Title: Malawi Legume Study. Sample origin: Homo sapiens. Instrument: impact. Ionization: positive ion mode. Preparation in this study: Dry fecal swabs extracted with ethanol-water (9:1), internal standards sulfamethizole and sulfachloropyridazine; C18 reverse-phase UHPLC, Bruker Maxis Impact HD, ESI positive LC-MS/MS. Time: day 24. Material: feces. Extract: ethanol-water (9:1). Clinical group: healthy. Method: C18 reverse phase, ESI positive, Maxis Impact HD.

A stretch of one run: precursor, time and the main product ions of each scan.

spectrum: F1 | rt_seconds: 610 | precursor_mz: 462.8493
m_z=90.9791; h=44
m_z=105.0721; h=4
m_z=108.9883; h=5
m_z=144.0176; h=4
m_z=146.9158; h=4
m_z=154.9935; h=5
m_z=158.9645; h=48
m_z=159.9635; h=5
m_z=191.0179; h=3
m_z=221.0836; h=6
m_z=226.9047; h=4
m_z=226.9510; h=100
m_z=227.9312; h=4
m_z=227.9565; h=12
m_z=240.9781; h=6
m_z=245.0750; h=4
m_z=256.9638; h=5
m_z=258.0033; h=4
m_z=259.0073; h=3
m_z=270.9733; h=3
m_z=284.7782; h=5
m_z=293.1590; h=7
m_z=295.8912; h=3
m_z=323.0100; h=3
m_z=329.2354; h=4
m_z=339.1516; h=3
m_z=349.0738; h=5
m_z=393.0305; h=7
m_z=396.9817; h=9
m_z=397.0186; h=4
m_z=418.9818; h=4
END

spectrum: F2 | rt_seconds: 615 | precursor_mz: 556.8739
m_z=90.9766; h=100
m_z=118.9682; h=42
m_z=133.9830; h=42
m_z=158.9653; h=40
m_z=176.9685; h=30
m_z=184.8848; h=32
m_z=216.9210; h=93
m_z=218.9211; h=58
m_z=220.9493; h=50
m_z=226.9547; h=60
m_z=242.2789; h=35
m_z=254.9913; h=75
m_z=263.9603; h=43
m_z=302.8299; h=30
m_z=349.0137; h=28
m_z=349.9038; h=30
m_z=352.9020; h=27
m_z=362.9231; h=28
m_z=386.9890; h=48
m_z=390.4151; h=57
m_z=390.9501; h=27
m_z=391.0299; h=30
m_z=404.9660; h=32
m_z=424.9849; h=47
m_z=432.8726; h=32
m_z=530.8566; h=30
m_z=553.8458; h=32
m_z=554.3412; h=43
m_z=554.5781; h=30
m_z=554.8703; h=33
END

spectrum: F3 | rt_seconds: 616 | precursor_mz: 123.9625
m_z=83.0612; h=27
m_z=84.0673; h=61
m_z=84.0821; h=27
m_z=100.9432; h=31
m_z=116.9679; h=29
m_z=123.9662; h=100
END

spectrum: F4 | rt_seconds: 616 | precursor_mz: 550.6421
m_z=107.9673; h=15
m_z=108.9639; h=19
m_z=130.9700; h=29
m_z=158.9597; h=15
m_z=209.0166; h=25
m_z=216.9188; h=26
m_z=221.1427; h=15
m_z=228.9529; h=13
m_z=244.9404; h=13
m_z=244.9986; h=18
m_z=256.9569; h=18
m_z=276.9518; h=14
m_z=278.9994; h=17
m_z=282.0643; h=15
m_z=282.3198; h=34
m_z=298.2798; h=16
m_z=298.3412; h=100
m_z=302.9554; h=15
m_z=318.9830; h=28
m_z=320.8598; h=15
m_z=322.0062; h=15
m_z=329.9274; h=16
m_z=345.2401; h=34
m_z=384.9747; h=13
m_z=429.0190; h=21
m_z=507.0015; h=15
m_z=507.8918; h=14
m_z=530.9227; h=15
m_z=530.9890; h=21
m_z=534.5635; h=14
m_z=547.9933; h=18
m_z=548.0363; h=14
m_z=548.1431; h=14
END

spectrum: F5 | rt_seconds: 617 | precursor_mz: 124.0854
m_z=82.0680; h=1
m_z=83.0644; h=4
m_z=84.0451; h=1
m_z=107.0568; h=1
m_z=124.0872; h=100
END

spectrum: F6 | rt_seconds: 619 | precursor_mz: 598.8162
m_z=90.9757; h=16
m_z=132.9938; h=7
m_z=134.8641; h=5
m_z=145.0981; h=5
m_z=158.9163; h=5
m_z=158.9626; h=45
m_z=181.0804; h=7
m_z=184.8866; h=4
m_z=190.0414; h=5
m_z=200.9443; h=8
m_z=206.8932; h=4
m_z=226.8725; h=5
m_z=226.9488; h=100
m_z=235.9653; h=5
m_z=254.9815; h=5
m_z=260.1319; h=4
m_z=263.9494; h=7
m_z=292.9076; h=6
m_z=292.9745; h=7
m_z=294.9358; h=16
m_z=313.1855; h=5
m_z=329.3170; h=5
m_z=340.3570; h=5
m_z=353.1530; h=5
m_z=362.3201; h=9
m_z=362.8112; h=5
m_z=362.9258; h=53
m_z=430.9189; h=7
m_z=433.0087; h=5
m_z=460.9357; h=10
m_z=466.9513; h=5
m_z=472.9065; h=5
m_z=504.9243; h=7
m_z=595.3853; h=5
m_z=596.8760; h=5
m_z=596.9283; h=6
END

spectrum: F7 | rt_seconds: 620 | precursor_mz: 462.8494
m_z=75.0309; h=12
m_z=87.9789; h=4
m_z=90.9782; h=67
m_z=120.9675; h=7
m_z=127.0735; h=4
m_z=158.9640; h=70
m_z=169.9962; h=6
m_z=190.8961; h=7
m_z=191.0289; h=6
m_z=193.0473; h=8
m_z=208.9052; h=6
m_z=216.8055; h=4
m_z=226.9492; h=100
m_z=227.9294; h=4
m_z=229.0045; h=4
m_z=243.9259; h=5
m_z=256.9071; h=4
m_z=258.9377; h=7
m_z=270.3077; h=4
m_z=325.0588; h=5
m_z=326.8332; h=5
m_z=326.8845; h=11
m_z=328.1056; h=5
m_z=396.9902; h=4
m_z=397.1931; h=7
m_z=406.2223; h=4
m_z=407.2068; h=7
m_z=418.9893; h=5
m_z=460.4810; h=4
m_z=461.2307; h=5
END

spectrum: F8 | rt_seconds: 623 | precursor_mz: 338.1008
m_z=90.9463; h=41
m_z=135.0063; h=100
m_z=142.0106; h=36
m_z=161.1359; h=29
m_z=169.0479; h=41
m_z=188.9112; h=36
m_z=191.0660; h=73
m_z=200.8626; h=51
m_z=223.0029; h=29
m_z=226.9456; h=39
m_z=269.0016; h=51
m_z=269.0738; h=39
m_z=270.9359; h=36
m_z=270.9839; h=34
END

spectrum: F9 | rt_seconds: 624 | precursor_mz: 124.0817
m_z=83.0644; h=100
m_z=84.0596; h=43
END

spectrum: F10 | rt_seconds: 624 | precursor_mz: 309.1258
m_z=90.9776; h=7
m_z=107.9666; h=5
m_z=128.9516; h=6
m_z=169.0421; h=7
m_z=172.9827; h=6
m_z=173.9751; h=6
m_z=182.1186; h=6
m_z=240.9660; h=5
m_z=243.9439; h=9
m_z=251.0899; h=6
m_z=307.1461; h=4
m_z=307.2292; h=5
m_z=309.1289; h=100
END

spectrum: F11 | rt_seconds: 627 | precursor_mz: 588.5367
m_z=82.9401; h=61
m_z=90.9790; h=93
m_z=132.9823; h=36
m_z=152.9632; h=47
m_z=158.9628; h=98
m_z=184.8765; h=39
m_z=210.9956; h=44
m_z=213.1017; h=39
m_z=216.9224; h=54
m_z=226.9514; h=100
m_z=241.0344; h=53
m_z=258.9481; h=37
m_z=264.2718; h=41
m_z=286.9595; h=39
m_z=286.9884; h=42
m_z=299.9801; h=42
m_z=310.1954; h=44
m_z=325.0836; h=46
m_z=332.0044; h=51
m_z=338.7433; h=39
m_z=352.9051; h=80
m_z=368.0398; h=47
m_z=394.9683; h=68
m_z=418.9825; h=37
m_z=450.8531; h=47
m_z=450.9866; h=75
m_z=454.9630; h=37
m_z=479.9766; h=42
m_z=505.0251; h=37
m_z=518.9243; h=42
m_z=521.3958; h=41
m_z=522.8152; h=41
m_z=585.3104; h=44
m_z=585.4311; h=76
m_z=585.5161; h=49
m_z=586.5065; h=39
END

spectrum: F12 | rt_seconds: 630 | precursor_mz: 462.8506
m_z=90.9789; h=38
m_z=103.0424; h=5
m_z=120.9884; h=6
m_z=132.9896; h=8
m_z=148.0131; h=5
m_z=158.9639; h=81
m_z=159.9624; h=5
m_z=171.9938; h=5
m_z=179.9718; h=6
m_z=189.0131; h=5
m_z=189.0551; h=4
m_z=190.0610; h=8
m_z=202.9184; h=8
m_z=211.2105; h=8
m_z=226.9492; h=100
m_z=240.9767; h=5
m_z=256.9635; h=10
m_z=294.9301; h=4
m_z=326.1168; h=11
m_z=326.8822; h=4
m_z=327.8833; h=9
m_z=337.1119; h=7
m_z=346.9165; h=4
m_z=346.9672; h=5
m_z=389.2378; h=5
m_z=392.8713; h=6
m_z=393.1684; h=7
m_z=394.0703; h=5
m_z=395.0196; h=7
m_z=418.9963; h=6
m_z=422.9661; h=5
m_z=432.9976; h=5
m_z=446.9727; h=5
m_z=460.2125; h=9
m_z=461.2315; h=6
END

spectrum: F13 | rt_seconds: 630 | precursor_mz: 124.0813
m_z=84.0500; h=58
m_z=108.0610; h=100
END

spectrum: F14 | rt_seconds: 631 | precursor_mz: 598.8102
m_z=90.9777; h=17
m_z=158.9255; h=7
m_z=158.9644; h=43
m_z=170.0213; h=5
m_z=170.9989; h=8
m_z=184.9856; h=6
m_z=223.0916; h=4
m_z=226.9504; h=100
m_z=227.1768; h=5
m_z=241.9201; h=4
m_z=260.9901; h=5
m_z=280.9940; h=5
m_z=291.2639; h=8
m_z=294.8985; h=5
m_z=294.9265; h=14
m_z=312.3278; h=8
m_z=327.1372; h=5
m_z=328.3283; h=7
m_z=328.9429; h=6
m_z=362.9269; h=39
m_z=376.0045; h=7
m_z=393.9927; h=7
m_z=404.9130; h=5
m_z=408.0310; h=5
m_z=430.9712; h=6
m_z=444.9225; h=5
m_z=481.0462; h=5
m_z=514.9974; h=6
m_z=527.0298; h=7
m_z=533.0153; h=12
m_z=553.0265; h=4
m_z=556.3976; h=6
m_z=595.3563; h=5
m_z=595.9543; h=5
m_z=596.3875; h=9
m_z=597.0322; h=5
END
